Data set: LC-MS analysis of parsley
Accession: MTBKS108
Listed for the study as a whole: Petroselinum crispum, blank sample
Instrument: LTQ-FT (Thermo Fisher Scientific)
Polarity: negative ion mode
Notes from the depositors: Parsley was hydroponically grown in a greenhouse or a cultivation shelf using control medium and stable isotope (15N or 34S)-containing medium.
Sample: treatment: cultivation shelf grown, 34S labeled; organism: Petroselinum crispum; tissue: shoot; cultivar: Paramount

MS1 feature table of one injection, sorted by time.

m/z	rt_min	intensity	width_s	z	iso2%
815.253	45.21	6.2e4	10	-	-
875.320	45.21	5.9e4	16	1	-
513.256	45.21	4.1e4	12	-	-
552.739	45.21	3.8e4	42	-	-
1097.301	45.21	3.7e4	10	-	-
978.265	45.21	3.6e4	8	-	-
937.393	45.21	2.6e4	16	1	-
651.157	45.21	2.5e4	8	-	-
1093.474	45.21	2.5e4	14	-	-
747.236	45.25	3.7e4	12	-	-
434.175	45.25	3.4e4	12	-	-
663.268	45.29	1.2e5	13	1	-
863.320	45.29	1.1e5	11	1	-
549.256	45.29	8.0e4	13	-	-
431.156	45.29	5.6e4	14	-	-
591.266	45.29	5.4e4	17	-	-
725.157	45.29	4.9e4	13	1	-
1017.289	45.29	3.7e4	9	-	-
849.340	45.29	3.1e4	16	-	-
1080.287	45.32	1.1e5	6	2	-
767.298	45.32	3.0e4	11	-	-
975.207	45.32	2.8e4	19	-	-
502.498	45.32	2.3e4	19	-	-
1333.342	45.36	1.0e5	11	2	-
612.651	45.36	8.6e4	68	-	-
750.211	45.36	8.5e4	66	-	-
489.198	45.36	7.0e4	15	-	-
747.096	45.36	6.8e4	68	-	-
605.188	45.36	5.8e4	23	1	-
552.727	45.36	5.3e4	17	-	-
518.467	45.36	4.3e4	68	-	-
502.479	45.36	2.9e4	19	-	-
611.609	45.36	2.6e4	53	-	-
325.138	45.36	2.6e4	19	-	-
964.836	45.39	9.3e4	68	-	-
962.256	45.39	8.6e4	70	-	-
677.026	45.39	6.5e4	70	-	-
614.147	45.39	5.8e4	22	-	-
610.572	45.39	5.5e4	66	-	-
675.755	45.39	4.9e4	70	-	-
518.840	45.39	4.7e4	64	-	-
1354.018	45.39	4.4e4	64	-	-
482.104	45.39	4.0e4	70	-	-
483.074	45.39	3.8e4	66	-	-
1343.904	45.39	3.7e4	64	-	-
674.488	45.39	3.5e4	64	-	-
1105.459	45.39	3.2e4	46	-	-
1053.274	45.39	2.7e4	17	-	-
345.470	45.39	2.4e4	64	-	-
480.815	45.39	2.4e4	68	-	-
609.132	45.43	1.0e5	19	-	-
1053.348	45.43	9.5e4	15	1	-
667.151	45.43	5.1e4	22	-	-
690.917	45.43	4.7e4	11	-	-
789.622	45.43	3.3e4	42	-	-
845.689	45.43	3.0e4	22	-	-
450.507	45.43	3.0e4	68	-	-
520.215	45.43	2.9e4	66	2	-
1315.342	45.43	2.8e4	11	3	-
931.253	45.43	2.8e4	19	-	-
368.493	45.43	2.5e4	47	-	-
516.977	45.47	8.2e4	68	-	-
967.430	45.47	7.4e4	68	-	-
959.690	45.47	6.7e4	68	-	-
1052.773	45.47	5.9e4	15	-	-
612.154	45.47	4.6e4	39	-	-
1316.346	45.47	4.1e4	23	-	-
1023.264	45.47	4.0e4	17	-	-
1190.284	45.47	3.9e4	24	1	-
1155.413	45.47	3.6e4	15	1	-
519.590	45.47	3.1e4	64	2	-
845.441	45.47	2.3e4	21	-	-
911.285	45.47	2.2e4	10	-	-
1163.262	45.50	1.0e5	19	1	36
669.240	45.50	6.4e4	19	-	-
1348.942	45.50	3.8e4	66	-	-
614.136	45.50	2.8e4	17	-	-
699.166	45.50	2.7e4	15	-	-
517.348	45.50	2.5e4	64	-	-
957.327	45.50	2.5e4	15	-	-
481.781	45.50	2.4e4	68	-	-
1411.371	45.54	1.2e5	26	-	-
847.221	45.54	8.4e4	28	-	-
1411.872	45.54	5.5e4	26	-	-
1233.388	45.54	4.8e4	13	-	-
1316.011	45.54	4.4e4	20	-	-
610.137	45.54	3.5e4	33	-	-
480.494	45.54	3.4e4	68	-	-
1127.333	45.54	2.9e4	26	-	-
480.174	45.54	2.8e4	70	-	-
1174.250	45.54	2.7e4	15	-	-
840.152	45.54	2.7e4	64	-	-
748.650	45.57	6.4e4	68	-	-
453.198	45.57	6.0e4	13	-	-
465.198	45.57	5.6e4	13	-	-
614.170	45.57	5.3e4	16	-	-
483.724	45.57	4.1e4	68	-	-
1261.518	45.57	3.4e4	10	-	-
963.242	45.57	3.0e4	13	-	-
559.455	45.57	2.9e4	68	-	-
1107.857	45.57	2.7e4	48	-	-
921.236	45.57	2.3e4	10	-	-
425.196	45.57	2.3e4	18	-	-
698.165	45.60	9.2e4	28	-	-
509.224	45.60	7.8e4	15	-	-
560.326	45.60	5.8e4	66	-	-
690.927	45.60	5.1e4	39	-	-
949.227	45.60	4.9e4	20	1	-
839.173	45.60	4.8e4	64	-	-
479.854	45.60	4.2e4	68	-	-
552.748	45.60	3.7e4	39	-	-
562.515	45.60	3.5e4	66	-	-
482.427	45.60	3.1e4	72	-	-
518.093	45.60	3.0e4	66	-	-
560.762	45.60	2.9e4	64	-	-
751.779	45.60	2.8e4	40	-	-
516.235	45.60	2.8e4	68	-	-
841.134	45.60	2.6e4	37	-	-
564.723	45.60	2.5e4	35	-	-
451.072	45.60	2.3e4	66	-	-
450.790	45.60	2.2e4	55	-	-
563.124	45.60	2.2e4	37	-	-
843.105	45.64	1.1e5	66	-	-
517.721	45.64	9.1e4	68	-	-
614.744	45.64	8.7e4	68	-	-
1120.628	45.64	6.9e4	66	-	-
1124.128	45.64	6.8e4	66	-	-
1122.375	45.64	5.6e4	40	-	-
563.837	45.64	5.3e4	70	-	-
1037.352	45.64	5.2e4	24	1	-
481.137	45.64	5.2e4	68	-	-
847.075	45.64	5.1e4	64	-	-
846.079	45.64	4.7e4	66	-	-
1125.888	45.64	4.2e4	40	-	-
613.696	45.64	4.1e4	51	-	-
615.796	45.64	4.1e4	66	-	-
755.204	45.64	3.7e4	20	-	-
1381.830	45.64	3.5e4	13	-	-
1073.374	45.64	3.3e4	16	-	-
1127.219	45.64	3.3e4	28	-	-
520.341	45.64	2.4e4	66	2	-
345.473	45.64	2.4e4	16	-	-
519.215	45.68	9.1e4	68	-	-
562.955	45.68	9.0e4	68	-	-
562.076	45.68	8.6e4	68	-	-
561.200	45.68	7.0e4	66	-	-
1129.793	45.68	5.6e4	28	-	-
673.227	45.68	5.2e4	68	-	-
415.197	45.68	3.9e4	18	-	-
417.177	45.68	3.8e4	20	-	-
905.272	45.68	3.6e4	14	-	-
609.159	45.68	3.1e4	37	1	-
566.148	45.68	3.0e4	33	-	-
851.300	45.68	2.8e4	18	-	-
844.094	45.68	2.3e4	64	-	-
769.256	45.72	8.1e4	16	1	-
341.124	45.72	7.8e4	16	-	-
909.259	45.72	6.7e4	14	1	-
843.294	45.72	6.3e4	14	1	-
1217.357	45.72	4.6e4	16	1	-
552.740	45.72	4.3e4	18	-	-
1051.333	45.72	3.7e4	26	1	-
653.208	45.72	3.1e4	14	-	-
1053.300	45.72	2.6e4	14	2	-
845.312	45.72	2.2e4	18	-	-
1059.284	45.76	1.0e5	16	2	-
1341.356	45.76	5.7e4	14	2	-
614.157	45.76	5.0e4	46	-	-
1173.365	45.76	4.0e4	18	1	-
709.272	45.76	3.5e4	16	-	-
368.496	45.76	2.4e4	16	-	-
831.293	45.80	7.5e4	16	1	-
487.182	45.80	3.3e4	16	-	-
609.218	45.80	2.8e4	14	-	-
1171.351	45.80	2.5e4	14	-	-
1107.877	45.80	2.4e4	32	-	-
427.125	45.83	5.5e4	18	-	-
723.141	45.83	3.6e4	15	-	-
971.343	45.83	3.4e4	17	-	-
983.343	45.83	3.2e4	17	1	-
611.198	45.83	2.6e4	9	1	-
1144.813	45.83	2.4e4	9	-	-
871.324	45.83	2.3e4	7	-	-
489.198	45.87	1.0e5	15	1	-
1025.315	45.87	8.4e4	13	1	-
1257.429	45.87	4.3e4	24	1	32
1121.412	45.87	2.4e4	12	1	-
614.124	45.91	2.5e4	11	-	-
801.225	45.91	2.4e4	15	1	-
847.234	45.91	2.3e4	15	-	-
871.194	45.94	7.9e4	19	1	-
499.219	45.94	4.4e4	12	-	-
897.268	45.94	3.0e4	10	-	-
513.255	45.94	2.6e4	21	-	-
1033.285	45.98	8.7e4	14	-	-
769.387	45.98	7.8e4	19	1	-
367.103	45.98	3.2e4	28	-	-
1142.298	45.98	3.1e4	12	2	-
1155.417	45.98	2.4e4	10	1	-
591.266	46.01	1.1e5	15	1	-
899.284	46.01	7.4e4	19	1	20
860.220	46.01	6.1e4	15	2	-
1011.242	46.01	5.3e4	15	1	27
1191.344	46.01	4.2e4	8	1	-
781.183	46.01	3.7e4	19	1	-
803.262	46.01	2.9e4	15	1	-
447.093	46.04	9.7e4	15	1	-
767.371	46.04	5.7e4	23	1	-
1157.805	46.04	3.2e4	15	-	-
1021.285	46.07	1.2e5	17	1	-
543.172	46.07	1.0e5	15	1	-
881.236	46.07	7.7e4	15	1	-
691.262	46.07	6.4e4	17	1	-
1137.335	46.07	3.8e4	15	1	-
1185.428	46.07	3.1e4	11	1	-
511.240	46.07	2.6e4	21	-	-
1063.296	46.11	1.2e5	15	1	19
1287.437	46.11	8.2e4	13	1	30
703.281	46.11	3.5e4	13	-	-
593.209	46.11	3.3e4	17	1	-
1055.270	46.11	2.9e4	13	1	-
614.134	46.11	2.8e4	13	-	-
552.723	46.11	2.2e4	13	-	-
727.172	46.15	9.6e4	16	1	-
1005.253	46.15	5.2e4	18	1	-
690.908	46.15	2.9e4	15	-	-
789.603	46.15	2.3e4	68	-	-
1172.309	46.19	2.9e4	16	2	-
1199.349	46.19	2.2e4	11	-	-
697.365	46.22	6.7e4	19	1	13
1095.323	46.22	3.4e4	13	1	-
933.268	46.26	5.8e4	27	1	-
465.198	46.26	4.9e4	14	-	-
1083.359	46.30	4.9e4	21	-	-
325.129	46.30	2.3e4	12	-	-
695.349	46.33	5.2e4	17	1	-
605.188	46.33	3.3e4	19	1	-
1053.349	46.33	2.5e4	12	-	-
409.208	46.33	2.2e4	12	-	-
901.206	46.36	5.9e4	14	1	-
891.183	46.36	3.7e4	14	1	-
455.213	46.36	3.7e4	14	1	-
417.177	46.36	3.2e4	23	-	-
327.035	46.39	1.1e5	28	1	-
665.136	46.39	7.3e4	10	1	-
695.146	46.39	5.4e4	12	1	-
811.194	46.39	4.8e4	12	1	-
1084.362	46.39	3.3e4	21	-	-
979.275	46.43	4.9e4	25	1	-
1259.296	46.43	4.0e4	12	1	-
245.082	46.43	2.7e4	23	-	-
1011.337	46.46	4.9e4	37	1	-
1289.307	46.46	3.3e4	13	1	-
1009.321	46.50	8.4e4	23	1	-
987.338	46.50	4.0e4	27	-	-
596.160	46.50	3.2e4	15	-	-
1172.309	46.50	2.5e4	9	2	-
1250.303	46.50	2.2e4	23	1	-
1233.261	46.54	5.1e4	21	-	-
593.137	46.54	4.2e4	19	1	-
949.263	46.54	3.7e4	25	1	-
565.323	46.54	3.5e4	15	-	-
639.136	46.54	3.4e4	48	-	-
1068.368	46.54	2.6e4	19	1	-
552.725	46.54	2.4e4	39	-	-
1484.394	46.57	6.2e4	11	2	-
841.409	46.57	5.9e4	25	1	-
1223.288	46.57	3.8e4	19	1	38
629.128	46.57	3.7e4	31	-	-
919.199	46.57	3.2e4	13	-	-
1187.266	46.61	7.6e4	21	-	-
607.334	46.61	3.1e4	19	-	-
475.219	46.61	2.7e4	19	-	-
1067.365	46.65	4.9e4	19	-	-
614.119	46.65	3.4e4	24	-	-
1234.262	46.65	3.1e4	17	1	-
567.339	46.65	2.6e4	23	-	-
642.165	46.68	3.7e4	25	-	-
690.891	46.68	3.0e4	14	-	-
455.213	46.68	2.8e4	22	-	-
552.716	46.68	2.8e4	14	-	-
479.214	46.68	2.3e4	12	-	-
613.214	46.72	9.3e4	20	1	-
911.415	46.72	4.2e4	12	1	-
877.408	46.72	4.0e4	14	-	-
985.322	46.72	3.9e4	18	1	-
1207.376	46.72	2.8e4	14	1	-
1051.369	46.75	1.0e5	18	1	23
419.192	46.75	9.2e4	16	1	-
633.183	46.75	3.5e4	23	-	-
1095.396	46.75	2.4e4	14	1	-
1061.375	46.78	4.8e4	12	1	-
973.228	46.78	2.3e4	29	1	-
1127.255	46.81	1.2e5	11	1	20
1083.358	46.81	1.0e5	11	1	-
1069.286	46.81	3.9e4	17	1	-
927.408	46.81	2.5e4	15	1	-
467.214	46.84	8.0e4	23	-	-
855.387	46.84	5.9e4	19	1	-
571.261	46.84	4.2e4	11	-	-
610.150	46.88	7.8e4	45	-	-
489.104	46.88	5.9e4	14	1	-
801.413	46.88	3.9e4	14	1	-
613.272	46.88	2.6e4	18	-	-
791.277	46.91	2.6e4	18	1	-
1139.350	46.91	2.5e4	12	1	-
1183.246	46.91	2.5e4	10	-	-
875.226	46.91	2.4e4	12	1	-
475.125	46.94	3.6e4	18	-	-
614.134	46.94	2.4e4	16	-	-
593.281	46.97	8.7e4	20	1	-
1213.291	46.97	6.8e4	15	1	25
1067.327	46.97	4.1e4	12	1	-
735.214	46.97	3.9e4	17	1	-
599.256	46.97	3.7e4	15	1	-
589.250	46.97	3.4e4	18	1	-
547.277	46.97	2.4e4	15	-	-
459.224	47.00	4.3e4	29	1	-
545.131	47.00	4.1e4	14	1	-
1107.358	47.00	3.5e4	13	1	30
1241.418	47.00	2.5e4	12	1	-
1125.275	47.00	2.4e4	12	-	-
1197.428	47.00	2.4e4	10	1	-
457.208	47.00	2.3e4	15	-	-
1099.223	47.04	5.6e4	12	1	20
573.183	47.04	5.3e4	20	1	-
677.266	47.04	5.0e4	20	1	-
905.237	47.04	4.1e4	12	1	-
843.424	47.07	1.2e5	18	1	-
801.262	47.07	3.7e4	18	1	-
885.231	47.07	2.5e4	12	1	-
623.255	47.07	2.2e4	14	1	-
577.287	47.10	1.0e5	14	1	-
1023.290	47.10	2.8e4	18	-	-
679.354	47.10	2.8e4	27	1	-
557.188	47.10	2.6e4	16	-	-
661.251	47.14	1.0e5	18	1	-
767.371	47.14	4.8e4	23	1	-
497.167	47.14	4.4e4	18	1	-
1003.462	47.14	3.0e4	29	1	-
665.136	47.14	2.7e4	35	-	-
373.140	47.17	3.2e4	17	-	-
569.354	47.21	4.6e4	15	1	-
697.365	47.21	3.1e4	25	-	-
791.241	47.21	2.5e4	14	1	-
633.182	47.24	7.5e4	15	1	-
1009.320	47.24	3.9e4	15	-	-
1103.290	47.24	3.6e4	13	1	-
789.309	47.24	2.8e4	12	1	-
831.329	47.27	6.9e4	11	1	-
415.161	47.27	6.8e4	15	1	-
571.261	47.27	6.3e4	33	1	-
371.171	47.27	5.1e4	15	1	-
979.311	47.27	4.0e4	17	1	-
583.167	47.27	3.2e4	13	-	-
549.183	47.27	2.6e4	19	-	-
821.251	47.30	4.7e4	17	1	-
847.267	47.33	1.2e5	13	1	11
929.424	47.33	8.2e4	21	1	12
721.125	47.33	4.3e4	19	1	-
861.376	47.33	3.6e4	11	1	-
551.271	47.33	2.5e4	19	1	-
541.229	47.33	2.2e4	25	-	-
995.247	47.36	4.4e4	13	1	-
549.109	47.36	3.8e4	15	-	-
1025.258	47.36	2.7e4	21	1	-
477.104	47.39	3.3e4	33	-	-
909.210	47.39	2.5e4	9	1	-
565.120	47.39	2.3e4	11	-	-
853.372	47.43	6.5e4	21	1	-
669.240	47.43	4.7e4	19	1	26
1109.390	47.43	4.7e4	15	1	-
559.167	47.43	3.4e4	11	-	-
445.208	47.43	3.2e4	16	-	-
883.382	47.46	9.7e4	22	1	-
519.209	47.46	4.7e4	17	-	-
523.182	47.46	3.7e4	15	-	-
691.261	47.46	2.7e4	18	-	-
1061.375	47.49	4.8e4	15	1	-
889.431	47.49	4.4e4	11	1	-
927.409	47.49	4.0e4	16	-	-
675.266	47.49	2.8e4	32	-	-
1095.358	47.49	2.8e4	25	-	-
571.240	47.49	2.3e4	15	-	-
885.401	47.49	2.2e4	8	-	-
1203.436	47.49	2.2e4	8	-	-
1031.363	47.52	1.2e5	13	1	16
608.170	47.52	5.4e4	16	-	-
933.420	47.52	4.4e4	11	1	-
969.455	47.52	3.6e4	11	1	-
679.151	47.52	3.5e4	15	-	-
898.365	47.52	3.4e4	13	-	-
465.198	47.52	3.1e4	15	-	-
1244.307	47.52	2.9e4	16	1	-
941.426	47.52	2.6e4	18	1	-
887.414	47.52	2.6e4	16	-	-
1213.291	47.56	6.1e4	16	1	-
601.235	47.56	5.4e4	16	1	-
575.199	47.56	4.0e4	14	-	-
1147.375	47.56	3.6e4	11	-	-
